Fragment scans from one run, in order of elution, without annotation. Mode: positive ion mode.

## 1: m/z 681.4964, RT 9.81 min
[
342.2638 (int. 100),
132.1013 (int. 92),
324.2531 (int. 63),
370.2332 (int. 30),
253.1543 (int. 27),
343.2665 (int. 22),
679.4063 (int. 18),
129.1002 (int. 17),
678.9042 (int. 16),
214.1431 (int. 16),
325.2560 (int. 14),
95.0845 (int. 13),
196.1335 (int. 13),
296.2582 (int. 12),
186.1483 (int. 12),
278.2471 (int. 12),
679.8972 (int. 10),
352.2431 (int. 10),
572.3452 (int. 10),
371.2361 (int. 9),
133.1059 (int. 8),
364.2496 (int. 7),
175.1495 (int. 7),
483.3166 (int. 7),
572.8417 (int. 7),
130.0863 (int. 6),
670.4045 (int. 5),
271.1642 (int. 4),
96.0865 (int. 4),
272.1695 (int. 4),
494.2939 (int. 4),
484.3216 (int. 3),
215.1459 (int. 3),
464.2443 (int. 3),
543.8339 (int. 3),
109.0989 (int. 3)
]

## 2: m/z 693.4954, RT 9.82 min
[
690.4029 (int. 100),
689.8992 (int. 94),
364.2449 (int. 68),
352.2462 (int. 55),
690.9024 (int. 48),
691.4059 (int. 19),
353.2501 (int. 14),
187.1072 (int. 13),
129.1008 (int. 9),
365.2487 (int. 8),
689.9758 (int. 6),
366.2529 (int. 6),
577.3431 (int. 6),
370.2360 (int. 5),
690.4806 (int. 5),
253.1533 (int. 5),
667.8851 (int. 5),
691.9077 (int. 4),
690.9951 (int. 4),
387.2267 (int. 4),
437.1922 (int. 4),
413.2641 (int. 4),
603.3293 (int. 4),
251.1613 (int. 4),
349.6667 (int. 3),
686.3746 (int. 3),
663.8450 (int. 3),
132.1007 (int. 3),
342.2410 (int. 3),
404.7079 (int. 3),
414.2660 (int. 3),
653.8680 (int. 3),
375.1904 (int. 3),
453.3241 (int. 3),
659.3799 (int. 3),
688.9032 (int. 3)
]

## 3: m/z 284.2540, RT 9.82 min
[
192.0930 (int. 100),
220.0878 (int. 86),
191.0855 (int. 61),
203.0845 (int. 27),
221.0908 (int. 22),
202.0772 (int. 18),
204.0928 (int. 16),
193.0966 (int. 15),
205.1002 (int. 14),
219.0796 (int. 10),
190.0762 (int. 8),
115.0535 (int. 6),
235.1126 (int. 6),
105.0321 (int. 6),
142.0415 (int. 5),
155.0608 (int. 4),
165.0694 (int. 4),
231.0826 (int. 3),
178.0782 (int. 3),
194.1019 (int. 3),
222.0943 (int. 3),
129.0686 (int. 2),
206.1037 (int. 2)
]

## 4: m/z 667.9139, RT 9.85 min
[
370.2332 (int. 100),
483.3174 (int. 60),
342.2389 (int. 36),
214.1447 (int. 34),
129.1026 (int. 30),
561.3478 (int. 29),
253.1548 (int. 28),
561.8547 (int. 24),
371.2362 (int. 24),
484.3207 (int. 19),
384.2479 (int. 17),
667.9125 (int. 13),
271.1649 (int. 10),
267.1699 (int. 10),
285.1816 (int. 10),
186.1496 (int. 9),
329.1832 (int. 9),
270.1816 (int. 8),
658.9130 (int. 8),
324.2254 (int. 8),
533.3400 (int. 7),
196.1332 (int. 6),
352.2192 (int. 6),
343.2390 (int. 6),
532.8389 (int. 6),
596.4012 (int. 5),
442.2690 (int. 5),
187.1080 (int. 5),
569.3580 (int. 5),
281.1136 (int. 5),
552.8502 (int. 5),
469.3021 (int. 5),
483.3848 (int. 5),
659.4139 (int. 5),
555.3517 (int. 4),
656.3965 (int. 4)
]

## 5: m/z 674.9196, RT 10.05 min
[
267.1703 (int. 100),
384.2486 (int. 63),
196.1332 (int. 52),
285.1812 (int. 31),
356.2541 (int. 26),
143.1173 (int. 25),
186.1479 (int. 23),
214.1430 (int. 19),
329.1825 (int. 18),
385.2506 (int. 18),
253.1548 (int. 16),
187.1076 (int. 16),
268.1731 (int. 14),
370.2336 (int. 13),
326.2422 (int. 13),
497.3342 (int. 12),
258.1448 (int. 9),
95.0833 (int. 9),
442.2679 (int. 8),
568.3591 (int. 8),
201.1228 (int. 8),
227.1744 (int. 8),
271.1653 (int. 7),
330.1846 (int. 7),
357.2590 (int. 7),
286.1866 (int. 7),
213.1593 (int. 7),
298.1774 (int. 6),
122.0817 (int. 6),
439.3224 (int. 6),
197.1348 (int. 6),
171.1129 (int. 6),
343.1980 (int. 6),
124.0757 (int. 6),
371.2353 (int. 5),
296.1628 (int. 5)
]

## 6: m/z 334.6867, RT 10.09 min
[
304.6890 (int. 100),
295.6835 (int. 80),
313.6937 (int. 69),
305.1874 (int. 49),
296.1849 (int. 30),
267.1445 (int. 20),
305.6916 (int. 20),
239.1404 (int. 17),
244.1258 (int. 17),
314.1960 (int. 15),
296.6808 (int. 15),
292.1660 (int. 14),
148.1145 (int. 13),
253.1340 (int. 13),
305.1046 (int. 13),
214.1096 (int. 13),
274.1561 (int. 13),
306.1938 (int. 12),
161.0661 (int. 12),
248.1463 (int. 12),
199.1435 (int. 12),
255.1549 (int. 12),
154.9794 (int. 11),
160.0849 (int. 11),
164.0374 (int. 10),
130.0851 (int. 10),
282.1782 (int. 10),
181.0779 (int. 10),
297.1906 (int. 10),
306.6938 (int. 10),
224.1074 (int. 9),
240.1334 (int. 9),
252.1480 (int. 9),
171.1487 (int. 9),
176.9654 (int. 9),
230.1411 (int. 9)
]

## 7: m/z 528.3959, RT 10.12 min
[
189.1231 (int. 100),
126.0908 (int. 51),
143.1165 (int. 20),
312.2886 (int. 18),
190.1269 (int. 17),
147.1124 (int. 11),
340.2847 (int. 8),
101.0014 (int. 7),
130.0848 (int. 5),
302.2019 (int. 5),
127.0918 (int. 5),
336.2355 (int. 5),
175.0351 (int. 5),
100.1128 (int. 4),
476.0730 (int. 4),
313.2914 (int. 3),
341.2889 (int. 3),
487.0852 (int. 3),
209.1891 (int. 3),
95.0834 (int. 3),
327.8163 (int. 3),
101.1050 (int. 3),
302.9414 (int. 3),
342.1535 (int. 3),
159.0249 (int. 3),
366.0143 (int. 3),
448.2115 (int. 3),
126.1118 (int. 3),
129.1021 (int. 3),
458.5606 (int. 3),
339.0874 (int. 3),
177.1113 (int. 3),
292.0975 (int. 3),
304.6878 (int. 3),
369.7967 (int. 3),
389.0469 (int. 3)
]

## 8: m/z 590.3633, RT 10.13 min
[
590.3671 (int. 100),
261.1619 (int. 32),
185.1644 (int. 23),
326.2437 (int. 18),
233.1657 (int. 18),
120.0789 (int. 17),
175.0338 (int. 16),
262.1613 (int. 16),
213.1585 (int. 14),
214.1615 (int. 14),
360.2299 (int. 14),
227.1768 (int. 13),
315.2058 (int. 11),
199.1803 (int. 8),
446.3147 (int. 8),
395.3029 (int. 7),
138.0867 (int. 7),
337.7102 (int. 7),
375.2757 (int. 7),
495.3377 (int. 7),
537.3787 (int. 7),
261.2017 (int. 6),
341.6845 (int. 6),
450.7676 (int. 6),
479.2952 (int. 6),
298.1964 (int. 6),
343.1310 (int. 6),
517.8002 (int. 6),
329.2220 (int. 6),
154.1584 (int. 6),
375.2445 (int. 6),
248.9814 (int. 6),
316.2108 (int. 6),
360.9215 (int. 6),
480.1526 (int. 6),
107.9672 (int. 5)
]

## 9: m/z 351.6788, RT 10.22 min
[
132.1010 (int. 100),
95.0845 (int. 62),
109.1003 (int. 30),
123.1161 (int. 12),
119.0852 (int. 6),
107.0846 (int. 6),
97.0998 (int. 5),
189.1634 (int. 5),
130.0863 (int. 5),
165.1647 (int. 4),
321.6823 (int. 4),
133.1017 (int. 4),
292.2639 (int. 4),
105.0690 (int. 3),
338.2683 (int. 3),
97.0639 (int. 3),
330.6863 (int. 3),
123.0798 (int. 3),
312.6745 (int. 3),
109.0638 (int. 3),
147.1169 (int. 2),
322.1795 (int. 2),
183.1733 (int. 2)
]

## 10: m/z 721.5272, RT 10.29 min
[
378.2613 (int. 100),
366.2612 (int. 84),
379.2643 (int. 22),
367.2640 (int. 16),
380.2672 (int. 4),
253.1763 (int. 4),
265.1777 (int. 3),
132.1013 (int. 3),
356.2789 (int. 2)
]

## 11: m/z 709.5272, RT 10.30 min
[
356.2790 (int. 100),
132.1011 (int. 81),
338.2687 (int. 27),
357.2825 (int. 19),
310.2737 (int. 16),
339.2717 (int. 7),
95.0841 (int. 5),
109.1002 (int. 5),
133.1037 (int. 5),
292.2628 (int. 5),
189.1635 (int. 4),
183.1744 (int. 4),
165.1638 (int. 4),
311.2779 (int. 3),
123.1160 (int. 3),
207.1743 (int. 3),
358.2842 (int. 2),
366.2616 (int. 2)
]

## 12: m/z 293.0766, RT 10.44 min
[
191.0859 (int. 100),
115.0520 (int. 42),
203.0852 (int. 27),
219.0785 (int. 23),
211.1450 (int. 23),
105.0313 (int. 17),
103.0545 (int. 13),
220.0806 (int. 11),
178.0783 (int. 11),
160.0489 (int. 10),
127.0544 (int. 10),
143.0485 (int. 10),
189.0688 (int. 9),
141.0038 (int. 9),
181.0863 (int. 9),
192.0889 (int. 9),
202.8309 (int. 9),
196.0771 (int. 8),
100.9910 (int. 8),
204.0906 (int. 8),
238.2484 (int. 8),
193.0988 (int. 8),
129.0285 (int. 7),
190.0785 (int. 7),
97.0630 (int. 7),
153.0267 (int. 7),
239.0372 (int. 7),
198.0915 (int. 6),
129.9551 (int. 6),
230.0788 (int. 6),
131.0845 (int. 6),
218.0735 (int. 6),
226.1899 (int. 6),
95.0845 (int. 6),
114.0000 (int. 6),
154.9598 (int. 6)
]

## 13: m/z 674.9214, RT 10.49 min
[
384.2493 (int. 100),
267.1708 (int. 80),
285.1810 (int. 50),
497.3327 (int. 47),
568.3571 (int. 32),
356.2538 (int. 27),
385.2509 (int. 25),
326.2433 (int. 24),
196.1327 (int. 21),
143.1162 (int. 18),
498.3340 (int. 16),
214.1442 (int. 14),
268.1746 (int. 11),
327.2480 (int. 11),
439.3258 (int. 10),
286.1844 (int. 10),
532.8421 (int. 10),
187.1055 (int. 10),
186.1492 (int. 9),
674.9261 (int. 9),
483.3138 (int. 8),
378.2616 (int. 8),
610.4199 (int. 8),
306.2394 (int. 7),
349.1428 (int. 7),
568.8586 (int. 6),
442.2608 (int. 6),
665.9152 (int. 6),
666.4199 (int. 6),
611.4194 (int. 6),
569.3580 (int. 5),
555.3460 (int. 5),
357.2540 (int. 5),
386.2516 (int. 5),
329.1793 (int. 5),
370.2374 (int. 5)
]

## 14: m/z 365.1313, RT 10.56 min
[
121.0643 (int. 100),
365.1358 (int. 34),
138.0903 (int. 24),
346.2721 (int. 13),
122.0678 (int. 12),
203.0852 (int. 9),
95.0837 (int. 7),
219.0796 (int. 7),
195.0622 (int. 5),
103.0526 (int. 5),
164.0694 (int. 5),
105.0315 (int. 5),
191.0869 (int. 4),
346.3042 (int. 3),
97.0996 (int. 3),
265.0829 (int. 3),
187.0384 (int. 3),
231.0802 (int. 3),
123.0695 (int. 3),
159.0423 (int. 3),
281.0984 (int. 3),
347.2751 (int. 2),
135.1175 (int. 2),
109.0996 (int. 2),
140.9966 (int. 2),
147.1144 (int. 2),
243.1020 (int. 2)
]

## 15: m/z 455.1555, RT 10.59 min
[
455.1586 (int. 100),
313.2731 (int. 75),
282.2795 (int. 30),
314.2767 (int. 16),
119.0848 (int. 14),
95.0840 (int. 8),
107.0847 (int. 8),
239.2319 (int. 5),
155.0085 (int. 5),
175.0354 (int. 4),
120.0911 (int. 4),
263.1306 (int. 4),
135.0812 (int. 4),
392.4042 (int. 4),
313.3157 (int. 3),
439.0322 (int. 3),
257.1983 (int. 3),
132.1021 (int. 3),
292.1689 (int. 3),
452.3000 (int. 3),
388.2523 (int. 3),
203.0411 (int. 3),
233.0389 (int. 3),
346.1946 (int. 3),
315.2809 (int. 3),
426.7893 (int. 3),
97.0612 (int. 3),
216.0587 (int. 3),
266.1808 (int. 3),
400.2386 (int. 3),
419.1811 (int. 3),
100.9994 (int. 3),
130.0493 (int. 2),
150.9496 (int. 2),
166.0460 (int. 2),
334.2559 (int. 2)
]

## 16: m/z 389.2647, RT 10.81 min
[
279.1922 (int. 100),
149.0229 (int. 66),
154.9834 (int. 27),
136.9727 (int. 26),
320.2594 (int. 23),
95.0846 (int. 23),
150.1297 (int. 18),
214.9893 (int. 18),
175.0350 (int. 17),
129.1023 (int. 16),
150.0259 (int. 15),
131.1178 (int. 14),
101.0007 (int. 12),
186.0297 (int. 12),
197.1301 (int. 12),
155.0091 (int. 12),
280.1943 (int. 12),
387.2722 (int. 12),
265.8613 (int. 12),
289.0755 (int. 12),
154.0820 (int. 11),
107.9672 (int. 11),
153.0009 (int. 11),
269.9812 (int. 11),
160.9900 (int. 10),
384.2412 (int. 10),
100.0742 (int. 10),
220.0906 (int. 10),
230.9628 (int. 10),
125.9634 (int. 9),
170.0488 (int. 9),
134.0591 (int. 9),
140.9661 (int. 9),
244.0750 (int. 9),
315.0094 (int. 9),
173.0102 (int. 8)
]

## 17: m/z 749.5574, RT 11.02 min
[
392.2775 (int. 100),
380.2765 (int. 86),
393.2799 (int. 32),
175.0364 (int. 10),
402.2568 (int. 9),
381.2855 (int. 9),
320.2474 (int. 8),
414.2524 (int. 8),
394.2803 (int. 8),
176.0686 (int. 7),
572.6819 (int. 7),
326.8860 (int. 7),
678.5893 (int. 6),
394.3213 (int. 6),
191.0064 (int. 6),
326.2443 (int. 6),
354.2306 (int. 6),
382.2840 (int. 6),
556.9960 (int. 6),
386.7762 (int. 6),
616.6823 (int. 6),
666.5551 (int. 6),
218.0787 (int. 5),
307.0862 (int. 5),
395.2360 (int. 5),
156.0743 (int. 5),
545.8765 (int. 5),
234.0408 (int. 5),
174.0531 (int. 4),
406.0935 (int. 4),
580.3018 (int. 4),
131.0654 (int. 4),
388.2415 (int. 4),
455.2637 (int. 4),
664.5258 (int. 4),
164.0046 (int. 4)
]

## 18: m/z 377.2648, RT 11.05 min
[
267.1947 (int. 100),
175.0353 (int. 96),
168.9476 (int. 35),
196.0932 (int. 35),
211.0690 (int. 35),
154.0826 (int. 33),
303.0985 (int. 31),
97.0725 (int. 27),
138.1172 (int. 26),
215.9800 (int. 26),
269.1960 (int. 26),
181.9397 (int. 25),
132.0430 (int. 24),
144.0442 (int. 24),
201.0638 (int. 24),
196.1256 (int. 23),
154.9428 (int. 23),
298.2732 (int. 22),
109.0998 (int. 20),
166.0820 (int. 20),
169.0542 (int. 20),
192.0919 (int. 19),
248.1662 (int. 19),
258.1690 (int. 19),
374.2306 (int. 19),
375.2938 (int. 19),
101.0050 (int. 18),
121.0089 (int. 18),
216.1729 (int. 17),
218.9289 (int. 17),
375.1776 (int. 17),
176.0391 (int. 17),
185.0479 (int. 17),
373.2779 (int. 17),
125.0638 (int. 16),
220.0884 (int. 16)
]

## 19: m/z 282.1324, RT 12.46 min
[
252.1258 (int. 100),
222.1146 (int. 73),
192.0926 (int. 42),
220.0885 (int. 41),
215.1065 (int. 31),
191.0852 (int. 29),
229.1226 (int. 24),
207.0919 (int. 22),
214.0993 (int. 22),
223.1199 (int. 21),
231.1203 (int. 18),
206.0845 (int. 12),
243.1203 (int. 12),
208.0987 (int. 11),
209.1067 (int. 11),
203.0860 (int. 10),
202.0786 (int. 10),
221.1065 (int. 9),
221.0925 (int. 9),
200.0850 (int. 9),
201.0924 (int. 8),
241.1227 (int. 8),
204.0928 (int. 8),
193.0797 (int. 7),
213.0935 (int. 6),
253.1299 (int. 6),
205.1001 (int. 6),
199.0779 (int. 5),
202.1008 (int. 5),
180.0811 (int. 5),
235.1140 (int. 5),
226.0984 (int. 4),
228.0977 (int. 4),
182.0840 (int. 4),
194.0874 (int. 4),
190.0769 (int. 3)
]

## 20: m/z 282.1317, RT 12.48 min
[
252.1256 (int. 100),
222.1148 (int. 28),
229.1228 (int. 15),
241.1228 (int. 14),
243.1210 (int. 13),
231.1199 (int. 10),
220.0886 (int. 10),
253.1296 (int. 6),
215.1063 (int. 6),
223.1201 (int. 6),
214.0995 (int. 4),
264.1258 (int. 4),
207.0917 (int. 3),
259.1326 (int. 3),
242.1288 (int. 3),
192.0936 (int. 3),
208.0989 (int. 3),
250.1275 (int. 2),
205.1006 (int. 2),
216.1133 (int. 2)
]

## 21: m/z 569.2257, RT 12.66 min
[
569.2291 (int. 100),
175.0347 (int. 4),
272.9144 (int. 2),
158.9633 (int. 2),
311.0083 (int. 1),
178.9455 (int. 1),
219.2144 (int. 1),
427.2462 (int. 1),
547.9097 (int. 1),
107.0586 (int. 1),
469.1635 (int. 1),
286.1400 (int. 1),
107.9637 (int. 1),
120.9955 (int. 1),
176.0313 (int. 1),
255.0184 (int. 1),
273.2505 (int. 1),
344.8844 (int. 1),
460.8648 (int. 1),
179.9641 (int. 1),
218.0750 (int. 1),
421.2552 (int. 1),
111.0796 (int. 1),
135.0781 (int. 1),
169.0080 (int. 1),
229.2159 (int. 1),
327.2100 (int. 1),
189.0883 (int. 1),
230.0559 (int. 1),
296.8666 (int. 1),
397.1936 (int. 1),
493.3139 (int. 1),
556.3570 (int. 1),
185.0823 (int. 1),
313.1514 (int. 1),
372.2245 (int. 1)
]

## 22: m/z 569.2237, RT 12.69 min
[
569.2294 (int. 100),
175.0345 (int. 5),
218.0763 (int. 2),
299.1948 (int. 1),
280.9653 (int. 1),
177.1144 (int. 1),
219.1084 (int. 1),
448.8336 (int. 1),
536.6207 (int. 1),
209.9756 (int. 1),
556.3562 (int. 1),
305.8847 (int. 1),
311.0134 (int. 1),
362.9306 (int. 1),
381.0876 (int. 1),
270.8854 (int. 1),
566.3746 (int. 1),
158.9656 (int. 1),
273.0370 (int. 1),
532.8474 (int. 1),
175.1082 (int. 1),
191.7689 (int. 1),
427.2820 (int. 1),
567.3154 (int. 1),
204.0641 (int. 1),
277.9029 (int. 1),
284.8076 (int. 1),
400.9787 (int. 1),
427.3472 (int. 1),
374.8347 (int. 1),
524.2824 (int. 1),
107.9661 (int. 1),
133.0817 (int. 1),
191.0073 (int. 1),
258.2521 (int. 1),
438.2703 (int. 1)
]

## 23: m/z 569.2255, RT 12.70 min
[
569.2298 (int. 100),
175.0354 (int. 4),
133.0839 (int. 3),
119.0857 (int. 2),
181.0846 (int. 1),
344.9824 (int. 1),
199.1304 (int. 1),
185.8918 (int. 1),
308.8968 (int. 1),
409.9616 (int. 1),
337.9286 (int. 1),
378.9265 (int. 1),
427.3112 (int. 1),
233.1614 (int. 1),
414.8479 (int. 1),
111.0439 (int. 1),
218.0743 (int. 1),
224.9413 (int. 1),
323.8703 (int. 1),
351.9142 (int. 1),
401.0488 (int. 1),
127.0757 (int. 1),
134.0878 (int. 1),
311.2761 (int. 1),
399.9317 (int. 1),
487.2812 (int. 1),
129.0990 (int. 1),
225.1599 (int. 1),
319.8713 (int. 1),
387.8593 (int. 1),
284.2798 (int. 1),
158.9609 (int. 1),
188.9956 (int. 1),
200.8586 (int. 1),
386.1957 (int. 1),
495.2278 (int. 1)
]

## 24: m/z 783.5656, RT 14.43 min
[
393.2969 (int. 100),
413.2657 (int. 56),
394.3003 (int. 24),
414.2690 (int. 13),
301.1406 (int. 4),
395.3030 (int. 3)
]

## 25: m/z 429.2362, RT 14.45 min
[
226.9518 (int. 100),
158.9639 (int. 97),
393.2932 (int. 20),
175.0346 (int. 19),
129.0685 (int. 13),
425.3582 (int. 13),
427.2461 (int. 13),
311.2954 (int. 11),
124.1207 (int. 11),
427.3894 (int. 11),
127.1081 (int. 10),
171.0095 (int. 10),
99.1144 (int. 10),
179.0435 (int. 10),
245.0723 (int. 10),
313.1840 (int. 9),
158.9888 (int. 9),
425.2910 (int. 9),
160.1122 (int. 9),
218.0018 (int. 9),
427.3481 (int. 9),
112.0751 (int. 8),
426.3037 (int. 8),
129.0526 (int. 8),
426.4095 (int. 8),
311.3149 (int. 8),
384.3231 (int. 8),
381.2174 (int. 7),
184.8912 (int. 7),
275.1032 (int. 7),
114.0905 (int. 7),
215.1839 (int. 7),
247.8933 (int. 7),
299.1902 (int. 7),
366.1222 (int. 7),
176.0393 (int. 6)
]

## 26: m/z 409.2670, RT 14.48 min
[
301.1407 (int. 100),
171.0064 (int. 20),
189.0152 (int. 19),
175.0349 (int. 8),
302.1458 (int. 7),
135.0020 (int. 6),
184.8882 (int. 5),
406.2499 (int. 4),
212.0309 (int. 3),
351.2107 (int. 3),
285.6865 (int. 2),
406.7132 (int. 2),
183.0888 (int. 2)
]

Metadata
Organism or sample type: Photorhabdus or Xenorhabdus
Mass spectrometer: impact
Preparation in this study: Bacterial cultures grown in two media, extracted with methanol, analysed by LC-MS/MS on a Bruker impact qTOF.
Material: bacterial culture extract
Extract: methanol
Method: Bruker impact qTOF LC-MS/MS
Project: PhotoXeno Thai screen
